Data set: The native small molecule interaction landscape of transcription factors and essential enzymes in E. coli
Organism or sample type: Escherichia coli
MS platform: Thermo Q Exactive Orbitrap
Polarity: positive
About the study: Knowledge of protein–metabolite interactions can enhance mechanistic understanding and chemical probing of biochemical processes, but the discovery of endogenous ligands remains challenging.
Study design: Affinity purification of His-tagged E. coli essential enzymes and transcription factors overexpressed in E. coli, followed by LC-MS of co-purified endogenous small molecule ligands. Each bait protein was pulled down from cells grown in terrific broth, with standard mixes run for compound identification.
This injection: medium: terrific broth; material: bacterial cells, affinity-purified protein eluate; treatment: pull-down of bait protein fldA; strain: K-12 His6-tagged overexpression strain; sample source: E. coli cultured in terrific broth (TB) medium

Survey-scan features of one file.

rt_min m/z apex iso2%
0.16 235.331 4.2e4 -
0.16 371.114 3.5e4 -
0.20 235.095 2.8e4 -
0.22 257.152 3.4e4 -
0.24 403.980 3.8e4 -
0.26 1391.289 3.4e4 -
0.26 130.987 2.6e4 -
0.28 443.973 2.9e4 -
0.31 260.092 2.7e4 -
0.35 117.147 4.1e4 -
0.35 142.948 2.1e4 -
0.37 193.050 3.5e4 -
0.37 246.077 2.9e4 -
0.39 503.084 3.7e4 -
0.39 133.974 3.1e4 -
0.39 248.128 3.1e4 -
0.39 201.232 3.0e4 -
0.43 165.131 3.4e4 -
0.52 286.866 4.3e4 -
0.52 200.077 2.9e4 -
0.54 279.179 4.1e4 -
0.54 238.244 2.9e4 -
0.56 130.987 2.4e4 -
0.58 246.863 3.0e4 -
0.58 460.090 2.9e4 -
0.61 194.048 4.2e4 -
0.61 284.176 3.9e4 -
0.63 255.069 3.6e4 -
0.63 162.148 2.6e4 -
0.63 162.906 2.3e4 -
0.65 309.986 4.6e4 -
0.65 367.148 4.0e4 -
0.65 111.091 3.4e4 -
0.67 359.144 5.0e4 -
0.67 332.146 3.5e4 -
0.67 300.012 3.4e4 -
0.67 327.160 3.3e4 -
0.67 196.070 2.6e4 -
0.69 224.881 3.8e4 -
0.69 201.232 2.7e4 -
0.76 204.251 7.1e4 -
0.76 208.938 2.6e4 -
0.78 193.050 4.4e4 -
0.80 235.141 6.0e4 -
0.82 339.007 6.2e4 -
1.34 108.081 6.9e4 -
1.38 165.136 5.9e4 -
1.38 1406.946 5.1e4 -
1.40 407.967 4.1e4 -
1.42 420.019 6.9e4 -
1.42 553.129 5.8e4 -
1.44 224.086 7.1e4 -
1.44 118.093 6.9e4 -
1.44 118.150 5.7e4 -
1.44 118.259 5.4e4 -
1.46 322.037 5.9e4 -
1.48 877.816 5.3e4 -
1.48 118.020 4.7e4 -
1.50 577.955 5.5e4 -
1.50 341.995 5.5e4 -
1.52 531.147 6.8e4 -
1.54 118.094 5.4e4 -
1.58 319.189 7.1e4 -
1.58 298.215 6.4e4 -
1.58 180.901 3.0e4 -
1.61 117.986 5.4e4 -
1.61 159.149 4.2e4 -
1.63 353.206 6.1e4 -
1.65 111.065 5.6e4 -
1.65 152.070 4.0e4 -
1.65 170.950 3.8e4 -
1.67 793.923 3.9e4 -
1.69 342.896 5.2e4 -
1.69 128.992 3.4e4 -
1.75 906.773 5.3e4 -
1.75 932.700 5.2e4 -
1.80 190.953 6.2e4 -
1.84 408.868 3.7e4 -
1.88 162.148 3.7e4 -
1.88 224.257 3.2e4 -
1.90 826.736 5.2e4 -
1.95 238.245 5.1e4 -
1.95 261.883 4.6e4 -
1.97 222.889 3.6e4 -
2.01 575.110 3.2e4 -
2.01 327.855 3.2e4 -
2.03 198.039 3.6e4 -
2.07 233.043 4.5e4 -
2.07 105.131 3.6e4 -
2.12 247.072 2.5e4 -
2.14 146.925 6.5e4 -
2.14 235.139 6.1e4 -
2.14 222.962 5.6e4 -
2.14 462.818 5.6e4 -
2.14 202.083 4.0e4 -
2.14 160.901 2.9e4 -
2.16 221.892 7.1e4 -
2.16 303.103 5.2e4 -
2.18 287.064 4.3e4 -
2.20 319.189 5.4e4 -
